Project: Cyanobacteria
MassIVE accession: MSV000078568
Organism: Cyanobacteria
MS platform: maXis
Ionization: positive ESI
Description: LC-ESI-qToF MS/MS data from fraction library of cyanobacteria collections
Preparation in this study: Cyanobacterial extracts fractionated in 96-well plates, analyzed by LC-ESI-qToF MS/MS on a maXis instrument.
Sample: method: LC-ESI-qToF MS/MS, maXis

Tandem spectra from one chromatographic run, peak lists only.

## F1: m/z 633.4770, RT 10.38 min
mz	Abundance (%)
158.9632	14
184.1029	6
210.1174	6
226.9518	33
267.1296	6
271.0630	6
294.9384	14
300.0349	7
352.4335	6
362.9248	13
377.1369	6
381.2636	6
396.7137	7
420.2094	6
426.8516	7
430.9128	22
498.9062	8
501.1546	6
503.3799	7
510.4495	6
512.1773	9
543.0952	7
549.8913	6
569.3094	7
573.3028	6
579.4366	6
613.4075	9
613.7614	7
614.4468	6
630.4689	7
630.5311	9
630.8967	7
631.0716	6
631.3249	7
631.4355	10
633.4692	100

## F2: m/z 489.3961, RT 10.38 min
mz	Abundance (%)
91.0566	9
146.1125	6
159.9706	6
169.0479	9
184.8867	7
208.0570	8
216.9182	7
226.9563	9
263.0801	6
270.2386	7
291.1987	15
291.2320	10
352.7885	8
353.2633	8
354.0978	9
375.2014	6
376.7467	8
378.2235	7
420.7725	7
462.4042	9
467.1359	6
467.2993	10
470.7986	8
486.2507	7
486.3539	12
486.4833	7
487.1638	6
487.2490	7
487.3339	12
487.3571	13
487.3957	8
489.3922	100

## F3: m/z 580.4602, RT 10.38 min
mz	Abundance (%)
125.0619	5
149.9644	5
158.9650	5
195.1250	5
200.9529	5
203.0846	5
226.9609	6
242.9286	6
252.8849	5
270.2118	5
277.2206	6
294.9418	5
299.3150	4
302.1861	5
309.2733	6
311.2816	5
326.3415	6
329.2271	5
354.2588	5
362.9272	5
379.2188	4
420.8255	5
437.3119	5
441.3366	6
477.2972	6
488.3152	5
525.2745	8
532.3763	5
533.3914	6
555.3736	5
577.0394	6
577.6371	6
577.6896	5
578.4393	7
578.5833	5
580.4528	100

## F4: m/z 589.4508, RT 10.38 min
mz	Abundance (%)
112.0539	7
122.9943	9
158.9604	7
164.9184	9
179.0967	10
184.8872	11
251.2011	7
252.8785	14
261.1340	8
306.8913	7
309.3327	10
312.1951	7
335.2916	9
337.1707	8
348.3214	7
356.1527	8
380.1959	9
384.2300	7
425.1225	7
432.9121	9
456.8444	7
525.2791	7
531.2429	9
553.3730	7
554.1176	10
571.3558	8
577.3549	7
583.2989	8
586.3353	10
586.4351	12
586.5955	8
586.9338	8
587.3868	13
587.4216	16
587.8602	9
589.4445	100

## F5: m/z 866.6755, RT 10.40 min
mz	Abundance (%)
158.9579	3
226.9520	6
288.9309	3
388.8607	5
389.8481	3
417.2452	4
422.9469	4
448.4128	4
498.8988	4
522.5958	11
523.6011	12
523.6706	3
525.3595	4
537.3326	3
560.2802	3
593.2459	4
622.5082	3
626.3419	4
637.4763	3
710.4902	5
713.5273	3
733.5988	3
743.3863	4
753.4789	3
765.3618	4
777.0823	4
795.3997	4
845.9045	4
846.1650	4
846.9582	3
862.3212	3
863.5889	7
864.0710	4
864.5764	25
865.0738	22
866.6677	100

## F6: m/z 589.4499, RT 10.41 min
mz	Abundance (%)
107.8580	56
162.0942	69
166.0909	69
186.0846	52
199.0903	65
226.9506	80
239.1412	59
244.8429	52
249.1271	54
249.1868	59
257.1557	52
261.2209	54
264.8645	77
306.8913	59
313.0783	52
313.2755	68
320.8566	62
329.2164	76
337.1598	55
347.1786	65
351.1609	58
351.2429	69
366.3260	59
396.2582	100
432.2046	87
503.2506	61
521.3231	59
548.8607	83
556.4294	52
577.3644	65
585.3818	69
586.3596	59
586.4362	86
586.5812	55
587.3091	69
587.3719	62

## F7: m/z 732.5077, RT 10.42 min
mz	Abundance (%)
226.9517	38
243.9315	10
309.2818	9
310.2873	9
385.3582	9
388.8540	9
430.9194	15
456.3611	9
489.9085	9
494.5528	10
498.8278	11
522.6057	13
538.5249	10
549.9238	9
591.3767	9
672.4330	10
678.2090	10
683.5207	13
699.4641	9
700.4959	9
701.4690	15
715.4848	10
728.4630	13
728.5978	11
729.1325	12
729.8003	9
730.0233	14
730.1322	9
730.2559	9
730.4080	15
730.4619	9
730.5062	15
730.5694	12
730.8011	13
730.9756	12
732.5111	100

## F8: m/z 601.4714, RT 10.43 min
mz	Abundance (%)
164.9287	9
199.0134	8
214.1532	19
215.1576	9
226.9585	15
328.2063	8
330.9228	8
347.1412	8
362.9239	12
363.3349	8
377.7517	8
389.3450	11
437.2334	9
507.3210	8
537.3881	8
548.0127	8
557.3232	11
558.3979	8
584.0540	9
591.7010	9
598.4083	8
598.6246	15
598.7184	28
598.8876	19
599.0549	18
599.3829	19
599.4427	43
599.5296	11
599.7183	9
599.8906	9
601.4634	100

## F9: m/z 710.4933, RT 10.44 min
mz	Abundance (%)
144.0753	4
166.1013	5
204.1496	4
226.9545	4
309.2852	7
313.1772	5
343.1974	5
357.1452	4
494.5549	6
547.9991	4
549.3498	5
576.3779	5
579.7104	5
623.3680	4
641.4169	5
644.0148	4
651.7489	5
657.4156	4
666.9238	4
679.0338	4
679.4279	5
681.4159	4
682.0134	4
686.7738	7
687.1170	5
687.4359	5
688.1243	5
706.4973	4
706.7834	5
707.4780	5
707.5499	5
708.0063	11
708.1893	5
708.4467	8
708.5092	6
710.4841	100

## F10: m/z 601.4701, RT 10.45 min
mz	Abundance (%)
115.0736	35
158.9660	42
163.1194	35
215.1461	39
226.9519	85
231.2034	51
314.7956	44
328.9930	34
373.2445	34
430.9064	34
439.2954	47
519.1501	35
528.5502	34
531.3811	50
557.3845	39
563.0065	37
570.8810	37
586.8951	44
587.1265	37
587.8838	47
594.3132	36
598.3932	43
598.7148	65
598.8852	56
598.9988	52
599.0544	100
599.1302	50
599.3881	94
599.4308	94
599.5784	42
599.7192	82
599.9488	45

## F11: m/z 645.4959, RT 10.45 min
mz	Abundance (%)
158.9640	7
161.0421	7
164.9212	7
174.0520	8
191.1486	7
226.9484	10
273.2397	7
294.9396	7
295.0720	7
363.9424	7
371.1585	6
375.1899	8
439.2495	6
444.8657	7
462.3107	9
477.0631	7
513.4352	6
599.0524	7
609.3973	8
611.4108	19
611.9287	27
621.4044	7
625.5659	6
627.8623	7
633.4140	7
641.7218	12
642.0721	7
642.1579	7
642.3710	7
642.4310	8
642.5829	7
642.7516	27
642.9114	17
643.0896	24
643.4188	14
645.4892	100

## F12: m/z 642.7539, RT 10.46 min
mz	Abundance (%)
133.0843	40
218.9129	35
256.2314	36
305.1686	61
333.2002	43
349.1766	37
362.9636	42
373.3560	34
430.9162	58
437.2026	43
452.7850	39
569.3131	37
573.3099	40
604.7103	40
605.8754	52
611.4211	61
611.9321	58
612.2989	35
621.0649	42
623.4028	46
639.4044	73
639.5959	41
639.8807	36
640.3755	35
640.4146	77
640.4496	100
640.5399	40
640.9466	58
641.1024	58

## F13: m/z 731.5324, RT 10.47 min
mz	Abundance (%)
158.9660	5
200.9498	5
226.9561	8
252.8738	9
294.9323	5
309.2811	6
312.3894	5
320.8637	7
350.9455	5
360.2247	5
419.2240	8
494.5601	5
505.0748	5
514.3922	5
516.7869	7
524.8320	6
527.3394	5
643.4100	5
660.4809	5
660.7929	5
664.0860	6
665.7536	5
670.4366	5
686.1155	5
687.4364	8
700.4611	6
700.9340	5
701.9729	6
702.4528	5
709.1083	5
715.2043	5
716.3862	5
727.5203	5
728.4703	5
729.7952	7
731.5238	100

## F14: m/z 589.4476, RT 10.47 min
mz	Abundance (%)
111.0433	10
115.1100	7
127.0339	9
158.0714	9
164.9189	8
193.0491	8
217.9633	7
218.9221	7
226.9526	7
250.8802	7
252.9045	9
253.8801	7
270.2845	7
289.1346	7
313.2727	6
320.8586	7
337.1675	7
362.9300	8
386.8488	7
426.3144	7
444.1599	6
456.8443	8
463.3021	7
464.2044	7
480.2636	6
514.3877	7
569.3709	8
585.8937	7
586.4429	8
586.4742	7
586.9780	9
587.2888	8
587.4271	15
587.5101	7
587.6097	9
589.4418	100

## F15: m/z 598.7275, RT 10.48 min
mz	Abundance (%)
133.0845	34
158.9683	57
161.1308	27
185.1363	32
219.0988	36
226.9526	58
242.8300	27
272.1918	27
291.2634	30
293.2023	27
301.2088	28
335.1140	26
467.1759	29
544.4005	30
557.3221	71
563.3143	27
564.5571	31
573.5903	32
585.7493	27
592.3560	30
595.0711	28
595.3867	58
595.8334	27
597.0824	29
598.7285	100

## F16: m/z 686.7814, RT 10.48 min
mz	Abundance (%)
166.0939	33
226.9484	49
263.1870	33
439.1584	33
481.2977	39
502.7610	37
522.5933	42
527.2708	40
547.3330	37
547.8463	33
551.3543	35
574.7680	35
612.0339	32
629.0654	35
639.3482	37
641.3843	55
642.1336	40
642.3969	40
643.3948	37
664.7426	64
666.5944	40
682.9449	36
683.4268	65
684.0137	33
684.2872	35
684.3963	39
684.4498	50
684.7609	44
685.2366	65
686.7753	100

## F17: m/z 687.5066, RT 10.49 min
mz	Abundance (%)
226.9520	4
265.1732	4
309.2841	4
324.3294	3
362.9230	3
375.1971	3
426.3273	4
437.2014	4
477.2775	3
511.0227	4
527.3531	5
527.8646	3
532.1122	4
551.6962	4
593.8445	4
594.0482	5
598.8739	3
613.3942	4
619.4660	3
622.4362	3
623.3896	4
642.7383	7
643.0709	4
654.9246	3
662.4368	3
664.4049	3
665.4276	7
667.6228	4
683.4036	3
685.1369	5
685.4254	5
685.5114	6
685.7881	4
685.9809	5
687.5000	100

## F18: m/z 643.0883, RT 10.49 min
mz	Abundance (%)
178.1188	20
226.9526	20
231.1509	16
252.8828	17
301.2023	15
309.2836	20
321.2085	17
336.9164	16
456.8390	17
462.2863	16
478.2997	17
494.5679	26
565.6127	16
570.3788	19
584.0417	16
599.4048	17
604.7219	15
609.1408	24
611.4190	29
621.0518	32
621.6768	17
626.1849	15
629.9051	16
639.3973	15
640.5392	24
640.9504	35
641.1113	27
641.4226	34
643.0812	100

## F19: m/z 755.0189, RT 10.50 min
mz	Abundance (%)
197.9852	30
216.9278	23
226.9545	41
294.9362	24
351.9159	23
413.1153	25
439.5219	28
441.2841	39
472.2438	21
475.3783	24
498.9052	28
507.6771	25
549.8656	24
606.4161	26
641.4742	23
664.1280	27
689.5224	21
695.3468	25
700.2142	26
706.2878	22
709.3690	23
712.3774	23
730.8077	27
731.1470	23
731.4636	22
732.1240	23
734.5835	49
735.6044	67
750.5210	26
751.5094	44
751.5911	46
751.7569	26
752.5889	43
753.0338	31
753.4885	34
755.0162	100

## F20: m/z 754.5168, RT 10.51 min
mz	Abundance (%)
159.9713	11
165.0624	10
202.1622	9
219.1199	10
226.9522	23
257.1473	12
397.2740	21
402.2599	11
475.3714	13
477.3692	10
522.5853	10
613.3997	10
651.1114	11
686.7584	10
688.4070	10
707.2142	11
708.7761	11
710.3909	12
711.4486	9
712.1228	11
712.3760	15
722.9764	10
730.4822	10
731.4648	11
731.5109	11
731.8102	11
734.5899	17
735.5986	12
750.4902	16
750.5829	22
750.8193	13
751.4700	11
751.5889	22
752.5313	20
752.5871	16
754.5090	100

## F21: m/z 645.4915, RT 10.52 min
mz	Abundance (%)
158.9687	7
176.1037	7
177.1642	6
226.9493	10
270.1968	9
309.2828	11
313.2699	6
333.2015	7
442.8827	7
443.8602	11
477.2562	8
507.1240	8
526.4818	6
575.4141	6
598.7332	6
611.4185	20
611.9172	8
612.4144	9
612.9349	10
613.8975	8
622.0842	7
622.7445	7
623.4001	8
630.5400	7
636.7310	6
641.4453	7
642.7000	8
642.7497	13
642.9328	16
643.0822	19
643.4203	13
643.4750	100
643.5734	8
643.7502	6
643.9163	6
645.4908	83

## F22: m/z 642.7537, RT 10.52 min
mz	Abundance (%)
132.9907	37
158.9675	40
170.0385	38
188.1023	31
226.9542	36
243.9419	74
333.2124	34
339.3169	36
340.7149	39
350.8606	32
391.3715	36
442.8534	30
461.9488	34
508.0945	34
536.3624	39
558.3347	35
560.3630	40
584.8455	32
586.8539	42
598.0371	31
602.8887	38
604.3505	36
604.8985	46
611.4276	71
611.9240	34
618.0855	42
620.7449	32
639.3997	52
639.4704	30
639.5057	34
639.6039	35
639.7422	33
640.5339	35
640.9451	100
641.1018	61
642.7538	87

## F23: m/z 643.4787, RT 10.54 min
mz	Abundance (%)
120.0053	3
158.9645	4
229.1495	4
303.2571	3
306.8891	5
340.3401	3
362.9457	4
417.1213	4
461.9655	5
470.8093	3
481.9884	3
496.4637	3
508.4127	4
574.3300	3
598.7241	4
608.3680	3
608.8827	4
611.4011	6
614.9625	3
619.7286	4
623.0519	4
623.3997	4
627.9290	3
629.0364	4
630.6495	4
632.4047	3
639.8776	7
640.4355	13
640.9415	7
641.4418	10
641.7817	4
641.8802	4
641.9547	5
643.4724	100

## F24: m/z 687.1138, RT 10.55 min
mz	Abundance (%)
181.1699	26
247.2410	23
266.2534	25
309.2771	43
353.9271	30
373.2610	22
388.2557	24
484.2803	25
533.8258	23
573.6912	30
619.6840	23
619.7335	33
628.7470	25
642.7456	26
648.3719	28
649.3553	28
650.4358	28
653.9210	25
655.4340	26
656.4532	35
663.0875	24
664.4306	32
665.4260	27
666.0781	24
669.9405	22
671.4761	23
683.1123	28
684.1165	27
684.4236	30
684.4747	22
684.5651	30
684.7828	22
685.4370	63
687.1103	100

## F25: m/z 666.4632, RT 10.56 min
mz	Abundance (%)
185.0226	6
211.0739	6
226.9520	19
254.1530	6
346.7905	6
362.9279	9
373.2145	5
430.9074	5
498.9074	10
505.3313	7
505.8376	5
607.2488	5
613.3986	5
621.0612	5
631.3786	6
633.8710	5
642.7537	5
643.0772	13
643.4254	10
646.4524	5
649.1772	5
662.4515	6
662.9433	5
663.4233	7
663.4640	6
663.9231	5
663.9722	8
664.1686	7
664.4233	6
664.4706	13
664.6403	6
664.9215	8
666.4576	100

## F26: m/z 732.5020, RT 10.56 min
mz	Abundance (%)
125.1268	7
143.1099	7
151.0879	7
188.1075	8
226.9477	25
242.9263	9
283.1669	8
287.0745	7
309.2714	12
320.8655	9
329.7520	9
377.2927	8
401.3777	7
430.9185	11
431.9157	7
495.5592	10
522.5993	10
552.8179	7
582.3791	10
591.3589	8
612.3739	8
622.0583	8
642.3760	12
686.7779	8
687.1025	9
687.7638	7
697.5096	9
709.7817	8
711.8030	8
728.1140	8
728.4865	8
729.4478	13
729.6985	8
730.4777	16
730.7970	13
732.4979	100

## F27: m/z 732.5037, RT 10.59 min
mz	Abundance (%)
141.0560	7
144.0686	7
158.9646	9
226.9536	18
252.8744	7
294.9498	7
309.2766	13
327.2205	8
341.2143	7
362.9246	9
388.8563	10
395.2029	7
403.2219	7
429.1958	9
430.9077	19
498.2654	7
522.5972	15
523.5963	10
600.3746	8
673.3749	8
686.4448	9
687.7748	8
691.7676	8
697.9307	7
701.4520	8
709.4587	8
710.8377	7
711.7985	7
713.2058	7
728.8003	8
729.7800	7
730.0060	7
730.4814	8
730.5277	14
730.8032	21
732.5013	100

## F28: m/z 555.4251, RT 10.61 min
mz	Abundance (%)
123.1141	7
142.9383	17
155.1185	7
184.8876	8
210.1213	9
226.9470	7
254.2803	8
257.2589	9
282.3107	7
284.8070	8
290.8837	9
314.7402	8
319.0085	10
339.3242	9
351.7108	7
420.7785	7
421.8977	9
450.4988	8
489.3602	8
503.8021	10
511.0185	10
511.3289	8
514.4248	8
524.5294	8
549.2501	8
552.3604	8
552.4633	12
552.5001	7
553.2540	8
553.3853	30
553.4693	8
553.6705	11
553.8837	18
555.4220	100

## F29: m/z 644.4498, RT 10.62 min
mz	Abundance (%)
153.0807	7
203.0033	6
215.1380	8
226.9487	9
228.9569	6
229.1105	7
242.1890	7
306.8997	8
309.2770	10
312.0665	6
329.9440	6
371.1574	7
383.0119	8
474.9419	7
483.3250	9
510.8541	8
577.1808	6
580.3450	8
596.4030	7
599.0544	6
603.3559	11
606.3723	6
611.4194	10
612.4171	11
619.3871	7
626.8975	7
640.4448	10
640.9471	29
641.4464	18
641.9416	6
642.0845	14
642.4614	15
642.5310	8
642.7599	11
644.4486	100

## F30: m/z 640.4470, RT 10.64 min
mz	Abundance (%)
133.0894	8
166.0891	7
226.9590	6
297.3437	6
313.1713	6
313.8160	6
331.2176	6
336.9276	7
470.3650	6
476.6955	6
507.1382	10
509.1311	6
587.1190	6
603.3578	6
604.9131	8
609.8416	7
609.8809	7
613.7347	6
614.0404	7
616.6417	6
623.7479	7
623.9069	7
631.8497	7
636.7711	6
636.9418	6
637.2600	7
637.4250	8
637.9692	6
638.1606	8
638.4614	9
640.4403	100
